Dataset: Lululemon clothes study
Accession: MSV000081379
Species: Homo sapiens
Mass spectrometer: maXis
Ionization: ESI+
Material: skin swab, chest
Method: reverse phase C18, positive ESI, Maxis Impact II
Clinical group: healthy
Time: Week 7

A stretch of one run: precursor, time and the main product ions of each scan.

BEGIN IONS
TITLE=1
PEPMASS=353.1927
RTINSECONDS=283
95.050 8
142.058 22
165.018 15
197.113 13
199.047 23
211.095 10
214.074 12
229.952 15
241.144 12
247.125 22
249.085 9
249.135 13
251.176 6
278.172 13
289.143 12
291.232 13
293.879 16
312.913 17
313.199 11
313.745 5
319.077 12
334.236 21
335.238 15
336.248 11
337.097 21
339.096 18
350.921 10
351.268 12
353.193 100
END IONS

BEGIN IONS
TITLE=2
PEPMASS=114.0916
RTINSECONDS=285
114.071 27
114.091 100
114.150 11
114.358 16
END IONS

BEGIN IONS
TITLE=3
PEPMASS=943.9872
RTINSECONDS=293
209.167 13
315.105 17
321.165 20
332.124 19
369.214 18
390.859 20
401.202 24
407.296 17
422.201 15
458.142 16
470.997 18
472.966 14
495.298 13
501.237 17
580.181 13
581.193 31
591.368 18
595.287 21
598.981 17
668.345 17
730.326 24
741.390 20
758.437 14
795.128 17
819.248 17
824.106 16
832.738 24
834.923 13
837.463 13
888.512 13
915.323 15
917.318 15
921.521 16
940.021 20
940.986 15
943.992 100
END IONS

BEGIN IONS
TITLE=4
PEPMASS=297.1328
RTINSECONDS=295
93.069 19
111.045 25
133.065 100
134.067 39
147.064 24
151.076 18
152.076 26
173.117 22
213.262 16
219.068 25
233.231 14
255.045 23
270.922 19
277.213 23
279.126 14
280.895 16
297.133 52
END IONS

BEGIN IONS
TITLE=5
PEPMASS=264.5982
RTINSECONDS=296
98.961 13
107.084 19
109.069 19
110.978 12
111.081 24
133.065 100
133.096 17
134.069 39
159.118 21
161.008 17
173.009 17
182.974 11
190.994 13
201.154 11
203.027 17
203.105 12
214.126 20
221.032 16
227.029 12
231.053 19
233.055 13
237.006 15
237.064 21
245.075 17
247.065 21
249.138 11
249.270 14
251.052 22
253.089 34
253.207 20
256.003 15
263.055 12
263.080 19
END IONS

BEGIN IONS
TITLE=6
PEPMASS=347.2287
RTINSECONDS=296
90.924 11
110.063 20
125.092 20
189.127 15
190.042 18
193.099 17
205.065 18
209.195 7
218.143 13
219.941 4
227.155 18
227.197 14
238.997 16
239.218 14
243.050 14
263.082 25
267.847 15
269.224 14
270.182 11
277.140 17
282.162 20
284.062 16
284.250 11
285.130 16
287.201 29
288.212 7
290.892 11
304.161 18
307.086 15
315.076 22
315.182 17
318.212 15
330.286 11
345.107 16
345.214 15
347.229 100
END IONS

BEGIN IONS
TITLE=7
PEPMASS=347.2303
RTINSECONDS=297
125.056 11
137.128 8
152.947 8
153.055 8
159.101 6
170.153 8
182.038 12
229.111 12
239.098 12
243.239 11
245.069 11
245.134 10
246.221 8
253.200 9
262.254 11
284.243 8
285.050 7
285.255 9
286.211 12
287.198 11
289.203 7
328.681 9
330.261 11
331.148 14
331.173 9
331.210 7
342.684 5
345.173 9
345.203 7
345.292 15
347.232 100
END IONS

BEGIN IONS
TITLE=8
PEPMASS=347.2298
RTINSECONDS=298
103.058 17
193.083 7
209.025 7
227.176 15
231.104 10
241.224 19
243.056 15
249.110 14
265.217 11
270.218 14
282.928 17
284.280 19
287.191 46
293.207 13
305.002 12
320.889 13
324.879 17
331.181 15
338.839 22
344.670 9
345.184 16
345.212 13
345.288 31
347.228 100
END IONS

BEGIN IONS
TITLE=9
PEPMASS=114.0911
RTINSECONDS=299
114.091 100
114.550 14
END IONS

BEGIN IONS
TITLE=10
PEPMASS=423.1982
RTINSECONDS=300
115.111 6
121.101 7
127.019 8
133.098 10
157.120 7
184.199 10
187.149 5
200.990 6
201.035 7
207.003 7
212.169 10
222.147 7
235.096 5
239.132 5
259.145 6
260.795 6
267.964 8
287.148 5
287.202 6
288.932 7
301.105 5
303.158 6
349.139 6
357.189 7
363.214 6
366.180 6
367.191 6
389.182 5
395.248 7
396.849 7
403.214 5
408.313 6
411.062 5
421.252 7
421.291 7
423.200 100
END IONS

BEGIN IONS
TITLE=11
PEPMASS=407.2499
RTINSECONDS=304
159.008 19
183.099 20
199.092 22
201.155 20
223.208 24
225.206 11
228.132 36
231.075 13
264.242 19
269.175 14
297.108 18
311.812 24
314.847 16
320.152 23
324.188 13
331.406 24
333.214 17
334.859 15
351.127 21
353.234 16
368.850 24
370.878 15
373.012 20
377.668 24
379.893 23
381.156 18
385.124 26
388.889 13
389.124 16
389.270 24
390.261 19
390.890 24
391.024 16
399.159 20
405.249 15
407.249 100
END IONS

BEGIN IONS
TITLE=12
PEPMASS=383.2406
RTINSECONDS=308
111.045 8
116.000 12
123.042 9
155.075 12
158.103 5
161.134 14
162.815 7
199.028 11
233.189 9
256.150 14
259.097 10
260.898 16
273.193 10
276.709 7
291.093 10
293.074 10
303.325 13
311.133 14
319.034 10
329.129 7
346.307 16
359.112 9
363.891 13
366.231 8
367.318 10
368.364 10
369.205 12
371.209 10
373.200 13
381.190 10
381.258 53
383.240 100
END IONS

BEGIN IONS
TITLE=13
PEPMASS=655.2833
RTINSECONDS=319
139.113 26
159.076 24
164.956 25
175.111 22
182.962 23
183.203 22
231.195 24
239.117 25
257.140 27
268.260 55
269.279 30
276.157 27
290.949 45
292.983 25
308.962 40
308.997 27
317.222 23
329.318 59
331.156 100
332.160 38
347.114 24
349.207 23
365.128 62
365.159 38
366.130 45
367.129 30
373.184 23
383.143 38
457.156 24
469.329 23
473.113 37
491.133 30
549.372 27
592.316 27
617.455 37
653.283 25
END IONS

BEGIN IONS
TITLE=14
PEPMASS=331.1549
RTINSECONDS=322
83.087 7
85.059 7
105.027 8
119.035 6
125.098 6
147.930 5
148.939 6
148.962 8
148.988 100
149.043 8
149.065 6
149.988 14
150.985 6
166.999 26
167.998 7
179.145 7
215.127 5
222.943 6
237.230 8
268.192 6
268.265 57
269.208 6
269.266 9
270.275 8
276.203 7
283.086 6
285.083 9
287.121 7
292.168 8
311.130 5
312.270 8
315.200 6
329.178 8
329.238 6
329.319 40
331.154 57
END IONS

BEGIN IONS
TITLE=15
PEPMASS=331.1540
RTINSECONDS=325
105.029 20
123.080 10
148.961 10
148.988 100
149.060 56
149.991 13
150.064 15
150.932 6
150.988 12
166.999 8
173.112 11
198.104 12
203.190 9
228.222 7
268.212 11
268.265 40
269.241 10
269.269 46
270.254 10
311.126 18
315.165 11
329.274 7
329.310 27
331.154 21
END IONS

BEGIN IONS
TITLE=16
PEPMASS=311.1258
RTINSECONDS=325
95.081 17
105.035 14
142.941 18
166.140 19
183.175 36
198.127 14
235.268 10
237.156 20
266.148 8
268.263 80
292.181 9
293.214 12
311.127 100
END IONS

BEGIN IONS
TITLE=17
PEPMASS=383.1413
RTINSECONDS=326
154.934 22
180.912 17
190.952 21
192.956 24
198.958 16
215.160 15
232.199 19
239.131 57
241.128 19
257.141 43
258.154 19
275.152 36
276.145 24
282.278 18
293.162 43
295.168 17
300.878 18
306.120 20
311.183 24
316.928 21
325.192 16
335.202 19
346.125 17
346.793 18
347.115 27
350.269 15
354.178 26
359.140 25
360.132 18
364.149 16
365.131 100
366.132 26
367.247 16
376.129 17
377.127 18
383.137 73
END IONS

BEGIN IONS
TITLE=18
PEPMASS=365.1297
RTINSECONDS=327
109.096 25
125.072 22
152.106 19
172.939 23
178.118 25
195.030 28
196.977 19
239.130 22
240.133 28
249.070 34
257.142 24
258.146 46
271.208 24
275.153 33
276.159 28
283.733 24
289.041 22
293.119 18
293.160 28
295.127 21
295.158 25
296.164 19
304.183 19
322.133 20
341.123 22
345.122 24
345.152 32
345.200 21
347.126 41
348.127 22
349.107 20
349.148 22
349.256 20
359.138 31
363.260 19
365.133 100
END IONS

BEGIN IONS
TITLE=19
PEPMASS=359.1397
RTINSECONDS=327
136.921 27
154.924 18
156.928 17
163.077 30
172.942 38
190.954 23
192.970 21
208.965 18
227.255 25
231.984 22
232.035 12
257.142 18
301.289 20
303.135 26
305.103 26
305.163 22
305.250 23
306.113 18
314.300 6
315.254 11
323.115 23
341.132 100
341.186 23
341.337 16
341.410 11
342.036 11
342.091 28
342.132 11
343.138 10
347.167 11
353.429 18
355.912 19
357.149 24
357.273 21
359.140 70
END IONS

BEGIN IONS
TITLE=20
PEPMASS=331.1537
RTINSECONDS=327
97.100 19
125.087 15
148.966 23
148.989 100
149.981 12
167.001 15
168.991 14
185.017 9
193.199 11
199.171 20
238.197 10
261.214 9
268.265 39
269.269 29
271.247 16
271.283 12
275.158 13
306.932 14
313.167 18
313.195 13
315.123 13
315.267 11
329.248 18
329.318 35
329.364 12
331.155 55
END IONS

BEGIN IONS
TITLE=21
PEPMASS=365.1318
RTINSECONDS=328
141.022 17
144.954 14
163.143 18
190.950 24
204.128 18
231.926 20
231.971 18
239.131 43
253.140 24
254.136 18
257.123 15
257.152 22
265.149 17
275.088 16
275.148 17
276.136 16
276.199 15
278.149 14
288.036 25
293.163 17
294.180 15
294.856 14
294.897 14
317.105 17
317.886 14
318.170 16
323.123 18
324.833 14
331.136 18
341.134 26
347.122 14
348.214 15
349.162 16
362.130 14
363.249 16
365.131 100
END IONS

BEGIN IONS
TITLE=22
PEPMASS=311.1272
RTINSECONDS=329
109.065 17
111.115 15
160.049 22
207.106 14
263.087 17
267.902 10
268.263 43
287.928 16
291.198 17
292.205 25
301.102 32
309.138 37
309.206 27
311.125 100
END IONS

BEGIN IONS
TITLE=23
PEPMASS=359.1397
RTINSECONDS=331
109.104 12
110.107 11
132.071 32
135.116 28
136.925 28
154.930 25
167.148 21
178.089 20
190.955 42
197.094 26
208.965 14
225.128 30
227.108 18
239.175 18
244.135 29
263.090 26
277.249 21
288.026 21
304.304 14
305.163 14
305.253 11
319.123 14
323.125 22
329.115 23
330.905 18
331.892 20
333.664 27
340.880 18
340.924 17
341.134 56
341.380 9
342.133 19
347.382 19
357.222 20
357.258 20
359.138 100
END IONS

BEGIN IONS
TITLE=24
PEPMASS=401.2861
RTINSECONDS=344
101.059 22
105.027 17
137.096 15
147.117 16
173.117 22
174.988 24
193.119 13
211.063 18
221.098 13
239.139 13
245.113 13
270.176 18
270.245 17
274.861 16
276.279 25
281.240 22
282.279 28
321.204 17
325.122 23
325.350 13
329.064 14
358.139 16
363.196 22
365.126 12
366.128 13
366.307 22
381.109 13
384.284 21
385.206 17
386.195 12
388.162 22
398.315 15
399.222 19
399.317 16
399.381 13
401.289 100
END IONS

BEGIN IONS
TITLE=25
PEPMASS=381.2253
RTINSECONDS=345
121.102 19
137.101 23
139.017 16
157.103 18
165.095 18
172.115 12
186.050 19
205.160 18
221.071 13
228.117 5
239.157 15
240.110 16
248.068 10
257.146 16
263.197 18
280.132 11
290.106 12
291.168 17
306.849 10
312.153 14
320.156 21
320.260 19
320.293 18
321.301 16
322.300 12
333.018 16
347.123 14
353.875 15
365.115 12
375.693 10
379.063 12
379.203 18
379.241 11
381.226 100
END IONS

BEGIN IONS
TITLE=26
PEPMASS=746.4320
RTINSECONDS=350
133.089 12
163.077 8
195.097 9
201.112 15
227.177 9
227.204 19
228.207 11
230.022 10
258.223 9
283.166 9
296.292 19
318.273 9
355.149 10
362.149 9
395.181 10
409.193 9
415.244 11
421.345 12
441.308 9
451.317 11
484.179 9
509.370 10
559.374 12
619.392 9
665.326 10
679.766 10
680.909 16
693.338 10
699.365 10
736.425 9
743.426 16
743.950 9
743.962 11
744.103 13
744.427 11
746.440 100
END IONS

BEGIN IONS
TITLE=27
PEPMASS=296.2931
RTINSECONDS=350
94.069 20
95.084 32
144.061 29
161.134 24
231.126 13
239.191 18
274.092 12
276.941 5
277.223 16
283.103 15
296.293 100
END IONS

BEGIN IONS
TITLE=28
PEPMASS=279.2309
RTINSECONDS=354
81.069 41
93.070 25
95.085 100
96.088 17
109.100 55
121.104 30
123.120 22
124.119 21
125.143 30
135.082 19
137.101 25
137.128 17
145.105 19
149.100 28
151.141 22
159.119 20
161.135 20
163.145 44
164.149 20
165.130 19
173.138 18
175.140 20
178.131 39
181.091 22
186.096 22
187.145 30
191.142 17
195.148 20
196.144 23
205.040 19
205.161 24
209.156 34
223.170 23
239.132 20
261.225 22
262.209 22
END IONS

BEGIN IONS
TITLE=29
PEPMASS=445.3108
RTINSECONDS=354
118.072 13
144.090 9
160.998 9
176.982 14
189.154 8
195.050 12
219.064 10
229.069 11
233.055 8
240.990 7
243.035 14
263.084 8
297.107 10
314.882 7
351.126 7
365.138 10
369.141 10
382.159 12
383.153 9
386.364 9
388.268 9
393.145 9
401.191 10
403.123 9
406.135 8
410.191 15
416.800 10
419.182 7
423.167 7
425.308 14
426.195 10
427.359 8
436.531 13
443.201 9
443.343 11
445.315 100
END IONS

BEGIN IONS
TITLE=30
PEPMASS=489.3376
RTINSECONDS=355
109.065 7
111.079 9
201.169 5
217.127 9
229.078 6
229.156 5
233.080 8
246.071 5
257.158 5
265.078 6
279.130 10
291.053 5
305.149 5
309.177 5
315.045 5
317.187 5
319.226 5
333.090 6
337.901 6
341.200 4
354.111 6
380.118 6
388.194 8
403.091 7
403.295 5
411.236 5
411.996 6
428.179 5
451.313 6
453.185 6
455.332 6
472.770 6
487.237 5
487.249 8
487.313 7
489.336 100
END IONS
